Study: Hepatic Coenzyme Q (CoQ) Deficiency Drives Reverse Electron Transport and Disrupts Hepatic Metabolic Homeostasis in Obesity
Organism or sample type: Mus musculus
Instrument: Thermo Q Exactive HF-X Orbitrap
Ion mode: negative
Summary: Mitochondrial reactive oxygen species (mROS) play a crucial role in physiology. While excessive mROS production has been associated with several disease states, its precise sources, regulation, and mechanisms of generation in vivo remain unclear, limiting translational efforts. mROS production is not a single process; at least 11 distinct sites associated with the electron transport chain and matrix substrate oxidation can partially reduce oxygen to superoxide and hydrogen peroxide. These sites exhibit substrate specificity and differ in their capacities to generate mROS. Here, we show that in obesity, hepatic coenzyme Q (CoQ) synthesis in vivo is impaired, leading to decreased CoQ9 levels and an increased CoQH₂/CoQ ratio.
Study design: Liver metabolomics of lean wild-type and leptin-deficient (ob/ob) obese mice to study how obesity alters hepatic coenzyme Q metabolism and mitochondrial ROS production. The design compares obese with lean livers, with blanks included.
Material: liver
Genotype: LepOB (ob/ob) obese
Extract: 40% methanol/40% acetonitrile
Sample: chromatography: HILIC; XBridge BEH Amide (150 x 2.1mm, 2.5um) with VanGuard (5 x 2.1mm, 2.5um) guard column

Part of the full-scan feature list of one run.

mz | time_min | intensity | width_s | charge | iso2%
562.960 | 15.51 | 2.1e4 | 19 | - | -
556.943 | 15.51 | 2.0e4 | 16 | - | -
463.012 | 15.51 | 1.8e4 | 13 | - | -
200.986 | 15.51 | 1.8e4 | 10 | - | -
75.009 | 15.51 | 1.8e4 | 118 | - | -
274.891 | 15.51 | 1.8e4 | 7 | - | -
100.926 | 15.51 | 1.7e4 | 6 | - | -
141.921 | 15.51 | 1.7e4 | 9 | - | -
273.891 | 15.53 | 1.1e5 | 7 | - | -
175.953 | 15.53 | 3.3e4 | 23 | - | -
254.959 | 15.53 | 2.8e4 | 7 | - | -
276.941 | 15.53 | 2.8e4 | 8 | - | -
177.903 | 15.53 | 2.7e4 | 7 | - | -
351.869 | 15.53 | 1.7e4 | 8 | - | -
191.020 | 15.56 | 1.0e5 | 27 | - | -
78.959 | 15.56 | 8.8e4 | 21 | - | -
178.973 | 15.56 | 3.4e4 | 24 | - | -
505.988 | 15.56 | 1.9e4 | 14 | - | -
179.038 | 15.65 | 8.3e4 | 11 | 1 | -
195.051 | 15.65 | 7.4e4 | 59 | - | -
172.999 | 15.65 | 3.3e4 | 17 | - | -
173.082 | 15.65 | 2.6e4 | 34 | - | -
154.062 | 15.65 | 2.4e4 | 32 | - | -
221.082 | 15.65 | 2.2e4 | 168 | - | -
94.997 | 15.65 | 1.9e4 | 10 | - | -
172.833 | 15.65 | 1.8e4 | 24 | - | -
101.061 | 15.67 | 1.6e5 | 23 | - | -
98.972 | 15.67 | 1.2e5 | 5 | - | -
227.005 | 15.67 | 7.1e4 | 151 | - | -
197.998 | 15.67 | 3.2e4 | 102 | - | -
174.947 | 15.67 | 1.6e4 | 71 | - | -
178.984 | 15.70 | 5.8e4 | 18 | - | -
172.918 | 15.70 | 3.2e4 | 26 | - | -
221.031 | 15.72 | 6.9e4 | 36 | - | -
184.995 | 15.72 | 1.6e4 | 35 | - | -
98.972 | 15.74 | 1.1e5 | 65 | - | -
168.981 | 15.74 | 2.0e4 | 102 | - | -
175.962 | 15.74 | 1.6e4 | 111 | - | -
82.030 | 15.76 | 9.0e4 | 31 | - | -
198.991 | 15.79 | 7.6e4 | 51 | - | -
250.982 | 15.79 | 2.5e4 | 51 | - | -
156.944 | 15.81 | 1.1e5 | 92 | - | -
179.038 | 15.81 | 1.0e5 | 86 | - | -
156.999 | 15.81 | 3.8e4 | 28 | - | -
167.984 | 15.81 | 3.4e4 | 153 | - | -
121.014 | 15.81 | 1.9e4 | 25 | - | -
173.000 | 15.86 | 3.7e4 | 11 | - | -
94.997 | 15.86 | 2.5e4 | 20 | - | -
178.984 | 15.89 | 5.5e4 | 10 | - | -
96.977 | 15.91 | 1.5e5 | 24 | - | -
96.970 | 15.91 | 1.3e5 | 11 | - | -
98.972 | 15.91 | 8.9e4 | 9 | - | -
244.961 | 15.91 | 4.5e4 | 92 | - | -
156.005 | 15.91 | 3.4e4 | 88 | - | -
278.001 | 15.96 | 2.4e4 | 51 | - | -
94.964 | 16.02 | 2.2e4 | 39 | - | -
121.014 | 16.02 | 1.9e4 | 12 | - | -
173.000 | 16.05 | 3.3e4 | 12 | - | -
94.998 | 16.07 | 2.3e4 | 26 | - | -
156.999 | 16.11 | 3.3e4 | 10 | - | -
178.984 | 16.16 | 4.9e4 | 19 | - | -
276.943 | 16.19 | 1.7e4 | 38 | - | -
96.977 | 16.21 | 1.6e5 | 24 | - | -
78.967 | 16.26 | 3.3e4 | 67 | - | -
194.940 | 16.28 | 1.7e4 | 19 | - | -
94.997 | 16.39 | 2.2e4 | 9 | - | -
96.977 | 16.51 | 1.6e5 | 14 | - | -
173.041 | 16.51 | 1.6e4 | 42 | - | -
101.061 | 16.53 | 1.8e5 | 69 | - | -
123.902 | 16.53 | 1.6e5 | 81 | - | -
156.999 | 16.53 | 3.3e4 | 20 | - | -
96.970 | 16.55 | 9.0e4 | 17 | - | -
194.940 | 16.55 | 1.8e4 | 56 | - | -
172.974 | 16.55 | 1.7e4 | 10 | - | -
178.984 | 16.58 | 4.0e4 | 25 | - | -
94.964 | 16.58 | 2.5e4 | 89 | - | -
173.082 | 16.65 | 3.5e4 | 10 | - | -
172.833 | 16.65 | 3.3e4 | 10 | - | -
156.999 | 16.65 | 2.9e4 | 10 | - | -
94.930 | 16.65 | 2.4e4 | 10 | - | -
95.031 | 16.65 | 2.0e4 | 10 | - | -
121.014 | 16.65 | 1.6e4 | 22 | - | -
172.916 | 16.69 | 3.5e4 | 61 | - | -
96.977 | 16.74 | 1.7e5 | 15 | - | -
96.970 | 16.74 | 8.6e4 | 18 | - | -
175.954 | 16.74 | 2.5e4 | 85 | - | -
121.030 | 16.76 | 1.4e5 | 105 | - | -
94.997 | 16.76 | 2.7e4 | 22 | - | -
112.923 | 16.83 | 1.0e5 | 76 | - | -
98.972 | 16.83 | 8.2e4 | 24 | - | -
156.999 | 16.83 | 3.5e4 | 12 | - | -
172.999 | 16.88 | 3.4e4 | 18 | - | -
180.935 | 16.97 | 1.6e4 | 38 | - | -
96.977 | 17.00 | 1.7e5 | 10 | - | -
176.984 | 17.00 | 1.3e5 | 96 | - | -
252.970 | 17.00 | 1.0e5 | 157 | - | -
82.030 | 17.02 | 8.2e4 | 11 | - | -
238.946 | 17.08 | 2.5e4 | 151 | - | -
94.998 | 17.08 | 2.5e4 | 31 | - | -
156.999 | 17.14 | 3.8e4 | 14 | - | -
96.977 | 17.21 | 1.8e5 | 14 | - | -
100.986 | 17.21 | 1.6e5 | 109 | - | -
244.961 | 17.21 | 2.9e4 | 12 | - | -
123.902 | 17.30 | 1.7e5 | 7 | - | -
98.972 | 17.30 | 1.1e5 | 39 | - | -
234.976 | 17.30 | 7.6e4 | 438 | - | -
214.985 | 17.30 | 7.4e4 | 138 | - | -
144.976 | 17.30 | 5.7e4 | 275 | - | -
286.974 | 17.30 | 4.9e4 | 104 | - | -
156.999 | 17.30 | 4.4e4 | 14 | - | -
178.984 | 17.30 | 4.0e4 | 33 | - | -
96.960 | 17.30 | 3.3e4 | 131 | - | -
173.082 | 17.30 | 2.6e4 | 65 | - | -
370.890 | 17.30 | 2.2e4 | 61 | - | -
173.000 | 17.32 | 2.9e4 | 12 | - | -
96.977 | 17.36 | 1.6e5 | 7 | - | -
350.861 | 17.39 | 2.8e4 | 46 | - | -
94.998 | 17.46 | 2.5e4 | 32 | - | -
96.976 | 17.51 | 9.2e4 | 35 | - | -
179.038 | 17.56 | 8.9e4 | 28 | - | -
100.986 | 17.63 | 1.5e5 | 11 | - | -
123.902 | 17.63 | 1.4e5 | 17 | - | -
121.030 | 17.63 | 1.4e5 | 10 | - | -
264.926 | 17.63 | 5.3e4 | 163 | - | -
176.949 | 17.63 | 4.0e4 | 24 | - | -
178.843 | 17.65 | 2.4e4 | 82 | - | -
136.936 | 17.65 | 2.1e4 | 169 | - | -
112.923 | 17.67 | 1.2e5 | 46 | - | -
178.984 | 17.67 | 3.8e4 | 13 | - | -
161.046 | 17.67 | 2.9e4 | 134 | - | -
82.030 | 17.69 | 9.4e4 | 36 | - | -
119.035 | 17.69 | 8.7e4 | 346 | - | -
235.921 | 17.72 | 2.7e4 | 47 | - | -
172.916 | 17.74 | 4.6e4 | 20 | - | -
173.041 | 17.76 | 1.9e4 | 42 | - | -
394.905 | 17.76 | 1.8e4 | 40 | - | -
121.030 | 17.79 | 1.3e5 | 15 | - | -
173.001 | 17.79 | 3.2e4 | 11 | - | -
198.966 | 17.79 | 3.1e4 | 10 | - | -
316.982 | 17.79 | 1.6e4 | 32 | - | -
101.061 | 17.81 | 2.0e5 | 43 | - | -
370.869 | 17.81 | 1.7e5 | 45 | 1 | 21
114.902 | 17.81 | 1.5e5 | 25 | - | -
156.944 | 17.81 | 1.5e5 | 46 | - | -
82.030 | 17.81 | 1.3e5 | 11 | - | -
311.902 | 17.81 | 1.2e5 | 34 | 1 | 9
158.911 | 17.81 | 7.8e4 | 128 | - | -
233.979 | 17.81 | 7.1e4 | 154 | 1 | -
293.945 | 17.81 | 5.4e4 | 29 | 1 | -
286.912 | 17.81 | 4.9e4 | 45 | - | -
244.961 | 17.81 | 4.6e4 | 38 | - | -
136.991 | 17.81 | 4.4e4 | 194 | - | -
94.964 | 17.81 | 3.4e4 | 15 | - | -
214.969 | 17.81 | 2.7e4 | 35 | - | -
288.909 | 17.81 | 2.2e4 | 42 | - | -
274.880 | 17.81 | 2.1e4 | 42 | - | -
226.951 | 17.81 | 1.9e4 | 25 | - | -
256.961 | 17.83 | 1.9e5 | 67 | - | -
179.038 | 17.83 | 1.3e5 | 158 | - | -
293.891 | 17.83 | 9.8e4 | 46 | 1 | 10
312.899 | 17.83 | 9.7e4 | 32 | - | -
334.939 | 17.83 | 9.4e4 | 52 | - | -
294.888 | 17.83 | 5.7e4 | 46 | - | -
270.926 | 17.83 | 4.9e4 | 35 | - | -
257.016 | 17.83 | 4.3e4 | 41 | - | -
96.970 | 17.83 | 4.0e4 | 23 | - | -
304.928 | 17.83 | 3.9e4 | 34 | - | -
336.964 | 17.83 | 3.8e4 | 32 | - | -
358.946 | 17.83 | 3.1e4 | 27 | - | -
257.961 | 17.83 | 3.0e4 | 52 | - | -
352.929 | 17.83 | 2.9e4 | 56 | - | -
328.984 | 17.83 | 2.4e4 | 97 | - | -
430.836 | 17.83 | 2.3e4 | 34 | - | -
216.924 | 17.83 | 2.0e4 | 58 | - | -
352.946 | 17.83 | 2.0e4 | 102 | - | -
270.857 | 17.83 | 1.8e4 | 44 | - | -
94.947 | 17.83 | 1.7e4 | 37 | - | -
94.997 | 17.86 | 3.1e4 | 12 | - | -
178.984 | 17.90 | 6.0e4 | 15 | - | -
198.966 | 17.90 | 5.8e4 | 7 | - | -
103.957 | 17.93 | 1.2e5 | 24 | - | -
156.001 | 17.93 | 9.0e4 | 194 | - | -
78.967 | 17.93 | 5.1e4 | 76 | - | -
180.935 | 17.93 | 3.1e4 | 43 | - | -
258.958 | 17.93 | 2.0e4 | 35 | - | -
316.928 | 17.93 | 1.8e4 | 43 | - | -
204.971 | 17.95 | 1.6e5 | 171 | - | -
112.923 | 17.95 | 1.2e5 | 21 | - | -
197.994 | 17.95 | 1.2e5 | 82 | - | -
314.928 | 17.95 | 3.2e4 | 45 | - | -
250.982 | 17.95 | 2.6e4 | 82 | - | -
316.936 | 17.95 | 2.1e4 | 64 | - | -
172.875 | 17.95 | 1.9e4 | 45 | - | -
94.947 | 17.95 | 1.7e4 | 11 | - | -
335.938 | 17.95 | 1.7e4 | 55 | - | -
254.961 | 17.98 | 1.9e5 | 67 | - | -
210.959 | 17.98 | 7.4e4 | 168 | - | -
158.909 | 17.98 | 4.0e4 | 112 | - | -
156.952 | 17.98 | 3.5e4 | 79 | - | -
192.949 | 17.98 | 3.4e4 | 82 | - | -
